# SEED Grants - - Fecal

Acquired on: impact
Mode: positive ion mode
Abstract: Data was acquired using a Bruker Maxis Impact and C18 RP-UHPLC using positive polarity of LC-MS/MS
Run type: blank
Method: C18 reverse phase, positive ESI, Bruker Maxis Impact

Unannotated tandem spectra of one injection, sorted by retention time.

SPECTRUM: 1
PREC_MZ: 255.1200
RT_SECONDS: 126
#mz RelativeIntensity
105.033 5
198.928 9
215.023 4
216.940 13
230.931 5
234.951 100
235.951 11
236.949 7
252.960 32
255.122 7

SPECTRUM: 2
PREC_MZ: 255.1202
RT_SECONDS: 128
#mz RelativeIntensity
197.014 5
198.931 14
216.938 18
217.040 4
234.951 100
235.952 10
236.950 7
252.961 31

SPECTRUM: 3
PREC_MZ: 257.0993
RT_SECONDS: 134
#mz RelativeIntensity
91.054 8
128.985 8
146.997 10
149.060 11
151.039 12
173.048 8
174.986 8
198.929 12
213.072 8
216.940 17
217.039 10
229.064 8
230.930 18
234.950 100
235.948 20
236.949 21
248.939 14
252.960 56

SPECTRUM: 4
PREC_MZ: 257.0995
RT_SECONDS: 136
#mz RelativeIntensity
84.959 14
98.985 11
128.982 9
149.059 9
151.038 13
168.042 9
169.052 9
185.080 11
198.931 15
201.111 18
211.055 9
216.940 22
234.951 100
236.948 14
239.043 13
248.943 10
252.955 34
255.121 10

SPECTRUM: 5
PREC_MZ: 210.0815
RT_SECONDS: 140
#mz RelativeIntensity
84.960 13
95.048 12
104.959 8
105.033 29
106.040 5
124.974 7
133.980 10
138.965 19
140.981 5
142.985 22
149.059 20
151.041 5
152.953 5
156.974 46
158.967 6
174.984 100
176.981 18
184.969 28

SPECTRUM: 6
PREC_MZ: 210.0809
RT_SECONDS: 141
#mz RelativeIntensity
84.961 15
105.034 19
120.954 10
122.968 7
138.965 20
139.051 7
143.005 8
149.059 17
151.045 8
152.951 8
156.974 31
158.971 7
174.985 100
176.983 10
181.049 7
183.032 7
184.969 42
192.991 8

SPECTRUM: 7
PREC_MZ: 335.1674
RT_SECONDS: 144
#mz RelativeIntensity
105.033 6
137.059 8
149.061 7
167.069 9
181.049 6
303.141 100
304.146 10
335.170 16

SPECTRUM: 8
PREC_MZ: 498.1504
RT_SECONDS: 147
#mz RelativeIntensity
153.055 22
154.062 6
170.056 5
185.081 100
186.083 9
197.081 6
209.080 7
219.016 5
227.090 6
237.028 4
251.125 14
259.065 14
267.120 4
268.071 11
313.058 5
317.083 9
403.091 12

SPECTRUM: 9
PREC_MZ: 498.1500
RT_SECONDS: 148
#mz RelativeIntensity
153.054 17
154.062 8
170.057 6
185.081 100
186.084 11
197.080 5
209.081 6
219.017 6
223.055 5
227.091 5
237.028 6
251.125 10
259.064 10
268.071 12
313.060 7
317.084 7
403.091 12
445.104 5

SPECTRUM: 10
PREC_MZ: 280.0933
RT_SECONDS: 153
#mz RelativeIntensity
92.050 38
95.061 4
108.044 61
109.048 5
110.060 5
122.071 8
123.078 4
124.087 100
125.071 5
125.089 8
156.011 44
157.014 4
186.032 14
204.043 54
205.046 6
213.113 19

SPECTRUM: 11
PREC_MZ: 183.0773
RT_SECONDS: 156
#mz RelativeIntensity
100.991 50
113.036 18
119.000 53
124.992 14
126.043 35
135.047 13
137.011 32
139.051 37
143.000 16
145.016 53
161.012 20
161.065 36
163.028 100
174.984 31
176.980 15
179.021 14
179.070 27
181.039 70

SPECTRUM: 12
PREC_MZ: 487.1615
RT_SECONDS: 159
#mz RelativeIntensity
209.078 38
301.073 100
302.075 16
303.070 5

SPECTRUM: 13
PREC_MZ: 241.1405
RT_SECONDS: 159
#mz RelativeIntensity
119.083 14
123.079 12
126.055 37
139.005 12
153.023 16
157.020 17
171.033 30
179.035 12
181.054 22
189.040 16
197.051 19
199.063 51
207.033 15
215.058 42
217.074 100
225.043 26
233.068 37
241.140 98

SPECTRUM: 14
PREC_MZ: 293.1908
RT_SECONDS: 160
#mz RelativeIntensity
81.070 16
84.081 14
85.066 5
95.086 6
99.044 9
101.024 7
102.091 70
123.116 45
124.120 5
128.107 8
145.049 72
190.122 5
193.139 10
202.107 100
203.109 11
215.021 4
228.123 7

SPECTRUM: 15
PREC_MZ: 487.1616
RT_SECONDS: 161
#mz RelativeIntensity
209.078 48
217.075 4
233.073 5
241.140 9
243.054 10
261.064 19
267.121 5
281.138 8
301.072 100
302.075 24
303.070 6

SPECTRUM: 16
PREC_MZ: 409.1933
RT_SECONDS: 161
#mz RelativeIntensity
261.064 4
391.193 88
392.196 18
407.189 35
409.195 100

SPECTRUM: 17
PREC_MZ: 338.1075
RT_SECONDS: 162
#mz RelativeIntensity
95.085 23
98.975 38
167.071 30
177.008 24
181.050 21
199.064 19
215.059 23
217.078 20
227.065 25
233.069 29
245.072 20
261.069 29
267.051 19
267.094 19
285.101 29
294.916 55
312.928 28
338.109 100

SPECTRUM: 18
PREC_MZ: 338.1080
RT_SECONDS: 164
#mz RelativeIntensity
147.104 18
181.044 22
187.030 19
195.060 19
207.060 19
215.024 18
217.078 19
243.051 24
245.070 33
247.085 18
251.059 19
258.962 25
267.050 18
279.089 18
294.916 43
295.914 28
312.926 54
338.106 100

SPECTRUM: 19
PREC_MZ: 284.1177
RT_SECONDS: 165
#mz RelativeIntensity
215.059 5
265.141 100
266.144 13
282.140 12
284.118 13

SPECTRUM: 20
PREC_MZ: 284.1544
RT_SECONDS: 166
#mz RelativeIntensity
165.090 5
215.059 5
233.069 7
247.129 4
265.140 100
266.145 15
282.141 11
284.155 33

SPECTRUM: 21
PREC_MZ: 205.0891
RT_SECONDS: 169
#mz RelativeIntensity
98.977 10
100.990 35
113.036 11
119.001 39
126.045 35
137.012 26
139.052 45
143.002 10
145.017 52
148.056 14
161.011 11
161.065 60
163.027 100
174.984 16
181.038 62
183.078 24
189.043 31
205.089 14

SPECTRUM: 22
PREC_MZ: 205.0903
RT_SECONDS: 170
#mz RelativeIntensity
100.991 26
113.036 13
119.001 45
126.043 30
135.050 11
137.012 24
139.052 30
143.001 11
145.017 52
148.057 20
161.010 9
161.065 60
163.027 100
174.985 14
181.038 51
183.077 28
189.042 30
205.091 9

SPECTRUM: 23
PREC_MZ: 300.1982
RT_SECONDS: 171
#mz RelativeIntensity
81.070 14
84.081 14
99.044 20
102.091 20
115.039 18
116.108 12
123.116 35
126.054 9
143.094 68
145.050 61
159.065 49
202.107 100
216.121 71
217.126 10
227.139 14
228.123 8
231.055 9
245.149 33

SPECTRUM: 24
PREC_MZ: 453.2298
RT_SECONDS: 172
#mz RelativeIntensity
435.219 66
436.222 15
451.214 16
453.230 100

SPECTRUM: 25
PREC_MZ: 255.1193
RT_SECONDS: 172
#mz RelativeIntensity
81.072 13
98.977 14
102.091 35
105.071 9
123.079 11
123.115 14
137.059 11
145.048 9
198.930 13
216.940 19
229.074 11
231.054 12
234.950 100
235.950 10
247.083 12
252.954 20
253.143 16
255.120 19

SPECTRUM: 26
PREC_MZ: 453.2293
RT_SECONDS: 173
#mz RelativeIntensity
239.125 4
389.215 4
391.193 7
435.219 68
436.223 14
451.214 83
453.230 100

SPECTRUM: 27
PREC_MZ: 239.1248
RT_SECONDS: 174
#mz RelativeIntensity
93.070 10
98.972 10
99.044 13
105.034 24
105.068 15
110.975 12
119.084 12
123.045 10
123.081 13
128.982 11
137.060 11
151.076 10
159.081 13
179.070 11
197.010 11
207.095 10
215.023 10
239.125 100

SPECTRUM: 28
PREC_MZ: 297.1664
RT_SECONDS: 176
#mz RelativeIntensity
102.091 5
107.086 4
121.066 4
123.116 4
125.060 4
137.059 5
149.058 4
195.032 8
203.060 4
213.043 29
231.053 61
249.064 38
277.030 10
279.157 5
295.040 7
295.115 13
295.150 22
297.166 100

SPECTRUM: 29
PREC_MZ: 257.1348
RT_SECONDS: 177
#mz RelativeIntensity
93.070 13
102.091 14
109.066 11
119.086 13
135.081 14
137.096 12
157.016 19
159.034 11
171.031 13
175.028 16
193.039 32
195.034 31
213.043 61
217.067 13
231.052 100
232.055 19
234.949 19
249.064 38

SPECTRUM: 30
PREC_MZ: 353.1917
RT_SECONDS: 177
#mz RelativeIntensity
105.034 3
149.058 2
175.095 2
213.044 4
215.022 2
227.102 3
231.053 11
249.064 9
267.054 2
285.062 4
287.079 2
305.090 4
311.141 2
335.145 2
337.164 3
351.142 12
351.177 19
353.193 100
